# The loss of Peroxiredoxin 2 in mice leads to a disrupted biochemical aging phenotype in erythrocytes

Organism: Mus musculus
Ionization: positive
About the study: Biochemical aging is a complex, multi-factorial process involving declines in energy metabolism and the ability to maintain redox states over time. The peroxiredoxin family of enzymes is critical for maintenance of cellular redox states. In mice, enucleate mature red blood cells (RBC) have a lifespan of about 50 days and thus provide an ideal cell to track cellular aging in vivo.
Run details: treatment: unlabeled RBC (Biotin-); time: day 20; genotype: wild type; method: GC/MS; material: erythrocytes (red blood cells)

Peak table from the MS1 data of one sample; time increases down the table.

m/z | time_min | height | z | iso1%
179.2 | 3.16 | 8.0e4 | - | -
130.2 | 3.17 | 1.6e5 | - | -
81.1 | 3.17 | 1.4e5 | - | -
119.2 | 3.17 | 9.1e4 | - | -
99.1 | 3.17 | 7.0e4 | - | -
79.0 | 3.17 | 3.0e5 | - | -
137.0 | 3.17 | 2.8e5 | - | -
117.1 | 3.17 | 2.7e5 | - | -
139.0 | 3.17 | 2.2e5 | 1 | 11
115.0 | 3.17 | 2.0e5 | - | -
182.1 | 3.17 | 2.0e5 | - | -
66.9 | 3.17 | 2.0e5 | - | -
51.1 | 3.17 | 1.5e5 | - | -
95.0 | 3.17 | 1.4e5 | - | -
65.1 | 3.17 | 1.3e5 | - | -
144.3 | 3.17 | 1.0e5 | - | -
184.2 | 3.17 | 8.9e4 | - | -
92.2 | 3.17 | 8.3e4 | - | -
80.2 | 3.17 | 7.7e4 | - | -
94.0 | 3.17 | 7.6e4 | - | -
107.0 | 3.17 | 7.2e4 | 1 | 15
125.0 | 3.17 | 7.2e4 | - | -
129.1 | 3.17 | 6.9e4 | - | -
136.1 | 3.17 | 6.8e4 | - | -
98.1 | 3.18 | 1.2e5 | - | -
83.3 | 3.18 | 9.2e4 | - | -
122.1 | 3.18 | 7.0e4 | - | -
104.2 | 3.18 | 6.8e4 | - | -
68.2 | 3.18 | 6.7e4 | - | -
61.2 | 3.18 | 6.6e4 | - | -
138.0 | 3.18 | 6.5e4 | - | -
135.0 | 3.18 | 6.3e4 | - | -
267.1 | 3.18 | 6.2e4 | - | -
130.3 | 3.19 | 6.9e4 | - | -
118.1 | 3.20 | 7.7e4 | - | -
206.5 | 3.20 | 2.3e5 | - | -
281.1 | 3.21 | 2.9e5 | - | -
68.5 | 3.21 | 8.4e4 | - | -
132.5 | 3.22 | 1.4e5 | - | -
130.7 | 3.22 | 1.1e5 | - | -
169.8 | 3.22 | 9.0e4 | - | -
116.3 | 3.23 | 6.6e4 | - | -
87.0 | 3.24 | 8.3e4 | - | -
206.2 | 3.24 | 8.8e4 | - | -
242.2 | 3.24 | 8.2e4 | - | -
170.2 | 3.25 | 8.9e4 | - | -
79.1 | 3.25 | 6.9e4 | - | -
131.2 | 3.25 | 9.2e4 | - | -
96.2 | 3.25 | 1.4e5 | - | -
63.2 | 3.25 | 9.2e4 | - | -
99.3 | 3.26 | 1.1e5 | - | -
85.1 | 3.26 | 6.6e4 | - | -
283.2 | 3.26 | 7.6e4 | - | -
135.1 | 3.26 | 6.7e4 | - | -
133.2 | 3.27 | 2.0e5 | - | -
134.1 | 3.27 | 7.1e4 | - | -
175.2 | 3.27 | 6.0e4 | - | -
117.0 | 3.28 | 2.0e5 | - | -
158.2 | 3.28 | 1.3e5 | - | -
83.0 | 3.28 | 9.9e4 | - | -
115.1 | 3.28 | 1.2e5 | - | -
103.1 | 3.28 | 8.6e4 | - | -
78.9 | 3.28 | 7.3e4 | - | -
57.1 | 3.29 | 1.7e5 | - | -
128.0 | 3.29 | 9.4e4 | - | -
54.2 | 3.29 | 9.1e4 | - | -
146.0 | 3.29 | 9.0e4 | - | -
114.6 | 3.29 | 7.3e4 | - | -
257.2 | 3.29 | 6.9e4 | - | -
204.2 | 3.30 | 1.5e5 | - | -
89.9 | 3.30 | 6.0e4 | - | -
129.3 | 3.30 | 5.9e4 | - | -
60.0 | 3.30 | 6.6e4 | - | -
205.1 | 3.31 | 6.3e4 | - | -
206.3 | 3.31 | 1.4e5 | - | -
104.1 | 3.34 | 9.0e4 | - | -
221.2 | 3.34 | 6.5e4 | - | -
119.2 | 3.34 | 6.2e4 | - | -
142.3 | 3.35 | 8.3e4 | - | -
187.2 | 3.36 | 1.6e5 | - | -
86.7 | 3.36 | 2.4e5 | - | -
133.1 | 3.36 | 2.3e5 | - | -
52.2 | 3.36 | 1.5e5 | - | -
132.2 | 3.36 | 1.1e5 | - | -
51.2 | 3.36 | 8.6e4 | - | -
202.7 | 3.37 | 2.6e5 | - | -
113.2 | 3.37 | 1.4e5 | - | -
132.8 | 3.37 | 1.3e5 | - | -
221.3 | 3.37 | 8.8e4 | - | -
169.9 | 3.37 | 1.1e5 | - | -
102.9 | 3.37 | 7.0e4 | - | -
84.1 | 3.38 | 1.7e5 | - | -
85.0 | 3.39 | 1.8e5 | - | -
209.2 | 3.39 | 1.3e5 | 1 | 25
157.1 | 3.40 | 2.2e5 | - | -
133.2 | 3.40 | 9.5e4 | - | -
64.3 | 3.40 | 2.8e5 | - | -
53.1 | 3.40 | 1.1e5 | - | -
127.9 | 3.40 | 1.1e5 | - | -
88.2 | 3.40 | 1.0e5 | - | -
65.5 | 3.40 | 6.8e4 | - | -
99.3 | 3.40 | 2.3e5 | - | -
114.1 | 3.40 | 1.8e5 | - | -
155.9 | 3.40 | 1.3e5 | - | -
67.1 | 3.40 | 9.9e4 | - | -
98.1 | 3.40 | 8.4e4 | - | -
129.2 | 3.40 | 7.8e4 | - | -
140.8 | 3.40 | 7.5e4 | - | -
282.4 | 3.40 | 6.7e4 | - | -
141.2 | 3.41 | 1.4e5 | - | -
89.2 | 3.41 | 6.4e4 | - | -
113.3 | 3.41 | 6.4e4 | - | -
129.0 | 3.41 | 7.2e4 | - | -
241.2 | 3.41 | 6.5e4 | - | -
267.2 | 3.42 | 7.9e4 | - | -
283.2 | 3.42 | 9.9e4 | - | -
156.4 | 3.44 | 9.0e4 | - | -
86.9 | 3.44 | 8.6e4 | - | -
98.2 | 3.44 | 8.2e4 | - | -
60.0 | 3.44 | 8.1e4 | - | -
128.3 | 3.44 | 1.9e5 | - | -
103.3 | 3.44 | 9.4e4 | - | -
155.7 | 3.44 | 8.0e4 | - | -
192.9 | 3.46 | 1.1e5 | - | -
115.4 | 3.48 | 1.7e5 | - | -
170.0 | 3.48 | 1.3e5 | - | -
171.2 | 3.49 | 2.8e5 | - | -
132.1 | 3.49 | 2.1e5 | - | -
118.1 | 3.49 | 2.0e5 | - | -
79.0 | 3.49 | 1.4e5 | - | -
97.9 | 3.49 | 1.1e5 | - | -
65.9 | 3.49 | 9.3e4 | - | -
169.2 | 3.49 | 7.2e4 | - | -
190.2 | 3.49 | 2.9e5 | - | -
170.4 | 3.49 | 2.2e5 | - | -
133.0 | 3.49 | 2.0e5 | - | -
98.2 | 3.49 | 2.0e5 | - | -
103.0 | 3.49 | 1.9e5 | - | -
128.2 | 3.49 | 1.8e5 | - | -
119.2 | 3.49 | 1.2e5 | - | -
97.1 | 3.49 | 1.1e5 | - | -
80.1 | 3.49 | 9.8e4 | - | -
95.5 | 3.49 | 6.2e4 | - | -
237.0 | 3.50 | 7.5e4 | 1 | 22
157.2 | 3.50 | 6.8e4 | - | -
93.0 | 3.50 | 8.1e4 | - | -
68.1 | 3.51 | 2.3e5 | - | -
53.2 | 3.51 | 1.5e5 | - | -
52.2 | 3.51 | 1.1e5 | - | -
221.2 | 3.51 | 5.9e4 | - | -
178.2 | 3.52 | 2.4e5 | - | -
162.5 | 3.52 | 2.2e5 | - | -
152.2 | 3.52 | 6.7e4 | - | -
179.0 | 3.52 | 6.0e4 | - | -
151.0 | 3.53 | 2.4e5 | - | -
206.4 | 3.53 | 1.5e5 | - | -
161.7 | 3.53 | 1.2e5 | - | -
186.2 | 3.54 | 1.8e5 | - | -
79.0 | 3.54 | 1.4e5 | - | -
132.7 | 3.54 | 8.7e4 | - | -
170.0 | 3.54 | 2.9e5 | - | -
169.1 | 3.54 | 1.5e5 | - | -
125.7 | 3.54 | 6.0e4 | - | -
63.1 | 3.55 | 1.1e5 | - | -
155.4 | 3.55 | 2.9e5 | - | -
53.1 | 3.55 | 2.1e5 | - | -
139.8 | 3.55 | 1.8e5 | - | -
95.9 | 3.55 | 1.6e5 | - | -
83.1 | 3.55 | 1.5e5 | - | -
140.2 | 3.55 | 1.4e5 | - | -
82.2 | 3.55 | 1.1e5 | - | -
138.9 | 3.55 | 1.1e5 | - | -
81.2 | 3.55 | 9.8e4 | - | -
67.0 | 3.55 | 9.1e4 | - | -
126.2 | 3.55 | 8.8e4 | - | -
137.9 | 3.55 | 7.3e4 | - | -
79.5 | 3.55 | 6.0e4 | - | -
97.2 | 3.55 | 2.8e5 | - | -
65.3 | 3.55 | 1.6e5 | - | -
96.1 | 3.55 | 1.5e5 | - | -
88.1 | 3.55 | 1.2e5 | - | -
67.2 | 3.55 | 1.1e5 | - | -
139.1 | 3.55 | 1.0e5 | - | -
52.1 | 3.55 | 7.1e4 | - | -
137.2 | 3.55 | 6.5e4 | - | -
132.1 | 3.56 | 7.9e4 | - | -
187.7 | 3.56 | 2.1e5 | - | -
91.1 | 3.57 | 8.4e4 | - | -
265.1 | 3.57 | 5.9e4 | - | -
283.2 | 3.58 | 6.6e4 | - | -
50.5 | 3.59 | 6.1e4 | - | -
149.1 | 3.60 | 1.1e5 | - | -
66.1 | 3.60 | 8.5e4 | - | -
208.9 | 3.62 | 1.1e5 | - | -
51.2 | 3.62 | 7.1e4 | - | -
194.2 | 3.62 | 7.1e4 | - | -
103.1 | 3.62 | 8.3e4 | - | -
119.0 | 3.62 | 7.2e4 | - | -
99.8 | 3.62 | 7.1e4 | - | -
120.1 | 3.63 | 1.9e5 | 1 | 17
